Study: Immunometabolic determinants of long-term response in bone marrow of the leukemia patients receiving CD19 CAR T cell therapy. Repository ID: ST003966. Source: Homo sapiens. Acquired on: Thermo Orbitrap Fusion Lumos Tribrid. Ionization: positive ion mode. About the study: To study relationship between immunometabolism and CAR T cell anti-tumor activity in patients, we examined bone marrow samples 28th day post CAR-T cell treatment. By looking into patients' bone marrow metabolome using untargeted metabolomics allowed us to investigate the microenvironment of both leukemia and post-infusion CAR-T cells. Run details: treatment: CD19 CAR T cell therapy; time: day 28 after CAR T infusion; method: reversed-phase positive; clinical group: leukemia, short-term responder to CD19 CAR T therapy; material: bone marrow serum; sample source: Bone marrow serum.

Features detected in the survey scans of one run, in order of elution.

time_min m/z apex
5.59 162.998 3.3e6
5.60 360.506 1.1e6
5.60 243.183 8.4e5
5.60 116.966 8.0e5
5.60 279.134 7.4e5
5.60 139.987 5.9e5
5.61 195.123 5.1e6
5.61 217.105 3.8e6
5.61 240.181 1.6e6
5.61 173.128 1.1e6
5.61 120.024 6.1e5
5.62 380.679 9.6e5
5.63 506.720 5.2e6
5.63 302.196 3.2e6
5.63 138.986 2.1e6
5.63 125.986 1.5e6
5.63 141.959 1.1e6
5.63 126.136 9.1e5
5.64 140.982 1.6e6
5.64 149.966 1.1e6
5.64 143.040 8.9e5
5.65 130.008 1.3e6
5.65 453.162 8.3e5
5.65 145.035 6.4e5
5.65 376.233 6.3e5
5.66 280.129 1.9e6
5.68 143.061 7.6e5
5.69 130.008 1.2e6
5.70 126.136 9.3e5
5.71 464.212 1.2e6
5.71 145.035 7.3e5
5.71 116.966 7.1e5
5.72 140.982 1.6e6
5.72 128.951 1.2e6
5.72 243.183 3.2e6
5.72 456.476 1.3e6
5.72 456.727 1.3e6
5.72 485.358 1.1e6
5.72 157.084 8.8e5
5.72 302.196 8.6e5
5.72 199.008 7.1e5
5.72 365.382 6.4e5
5.74 113.964 2.0e6
5.74 126.136 1.0e6
5.75 457.572 5.8e5
5.76 117.057 3.4e6
5.76 142.065 2.7e6
5.76 115.054 2.2e6
5.76 944.358 1.5e6
5.76 657.193 1.1e6
5.76 471.114 9.6e5
5.77 143.073 4.3e6
5.77 130.065 4.3e6
5.77 409.187 3.4e6
5.77 160.076 2.2e6
5.77 227.079 1.6e6
5.77 206.094 1.6e6
5.77 221.092 1.1e6
5.77 157.076 8.3e5
5.77 117.070 5.9e5
5.77 122.096 5.9e5
5.77 204.089 5.8e5
5.78 346.222 1.2e6
5.78 141.959 9.8e5
5.78 221.170 9.6e5
5.81 126.091 2.2e6
5.81 138.986 1.8e6
5.81 128.951 1.2e6
5.81 207.110 6.4e5
5.82 126.136 1.0e6
5.84 162.998 4.1e6
5.84 137.987 2.3e6
5.84 130.008 1.2e6
5.84 130.966 6.8e5
5.85 113.964 2.3e6
5.85 125.986 1.4e6
5.85 742.289 1.4e6
5.86 181.072 2.3e6
5.86 195.113 1.3e6
5.87 107.085 1.2e6
5.87 563.805 6.9e5
5.88 560.743 2.4e6
5.88 161.130 2.1e6
5.88 182.115 1.6e6
5.88 256.850 6.9e5
5.88 118.065 6.7e5
5.89 140.107 4.0e6
5.89 158.118 2.1e6
5.90 172.097 9.5e5
5.90 449.243 7.2e5
5.90 449.494 6.7e5
5.91 307.140 8.1e5
5.91 279.686 7.3e5
5.92 239.149 3.8e6
5.92 322.186 1.9e6
5.92 261.131 1.7e6
5.92 284.207 1.0e6
5.92 261.145 9.5e5
5.92 532.233 9.3e5
5.93 130.008 1.2e6
5.93 536.283 1.1e6
5.93 208.116 1.1e6
5.93 293.191 7.7e5
5.93 207.113 6.1e5
5.93 316.176 5.8e5
5.93 189.997 5.8e5
5.94 316.212 6.5e5
5.94 125.051 6.0e5
5.94 130.159 5.9e5
5.95 126.136 1.1e6
5.97 125.986 1.5e6
5.97 631.909 5.9e5
5.97 120.024 5.8e5
5.98 448.046 7.2e5
5.99 559.806 1.3e6
5.99 158.118 1.2e6
5.99 559.555 1.2e6
6.01 472.475 2.4e6
6.01 472.726 2.1e6
6.01 629.631 1.8e6
6.01 524.199 1.4e6
6.02 709.935 5.1e6
6.02 710.078 4.7e6
6.02 710.221 3.7e6
6.02 828.089 3.7e6
6.02 709.792 3.1e6
6.02 827.922 3.1e6
6.02 710.364 1.9e6
6.02 709.648 1.8e6
6.02 827.755 1.5e6
6.02 621.444 1.2e6
6.02 621.569 1.2e6
6.02 993.505 1.1e6
6.02 621.194 1.1e6
6.02 993.705 1.0e6
6.02 993.905 8.2e5
6.02 467.177 8.2e5
6.02 181.084 7.8e5
6.02 993.304 7.3e5
6.03 261.145 4.7e6
6.03 621.319 1.0e6
6.03 710.507 9.3e5
6.05 125.986 1.5e6
6.05 130.008 1.2e6
6.05 114.091 9.7e5
6.06 162.998 4.6e6
6.06 453.246 3.0e6
6.06 449.735 9.4e5
6.07 188.998 5.9e5
6.08 126.136 9.9e5
6.08 706.083 6.2e5
6.09 138.986 1.4e6
6.09 726.257 1.3e6
6.09 130.008 1.2e6
6.09 128.951 1.1e6
6.09 527.782 6.2e5
6.11 333.144 6.3e5
6.12 246.170 1.9e6
6.12 300.202 1.8e6
6.12 296.070 7.2e5
6.13 283.175 2.0e6
6.13 305.157 8.6e5
6.14 316.212 4.6e6
6.14 188.071 1.2e6
6.14 763.221 1.0e6
6.14 763.055 7.0e5
6.15 247.144 1.9e6
6.15 128.951 1.1e6
6.15 126.136 1.1e6
6.16 295.129 2.3e6
6.16 520.781 1.4e6
6.16 520.530 1.2e6
6.16 270.054 6.1e5
6.18 246.170 2.2e6
6.18 739.704 9.0e5
6.19 128.951 1.1e6
6.19 515.745 6.9e5
6.19 318.191 6.7e5
6.19 515.995 6.4e5
6.19 294.861 6.3e5
6.20 590.032 2.3e6
6.20 300.199 2.1e6
6.20 589.782 1.9e6
6.20 125.986 1.5e6
6.20 333.145 1.2e6
6.20 140.982 1.1e6
6.20 328.160 1.0e6
6.20 599.390 9.9e5
6.20 590.534 6.2e5
6.20 333.116 5.8e5
6.21 584.116 2.7e6
6.21 584.317 2.0e6
6.21 583.915 1.3e6
6.21 729.893 1.2e6
6.21 730.143 1.1e6
6.21 729.642 7.5e5
6.22 715.562 2.0e6
6.22 715.762 1.5e6
6.22 715.361 1.5e6
6.22 584.517 1.5e6
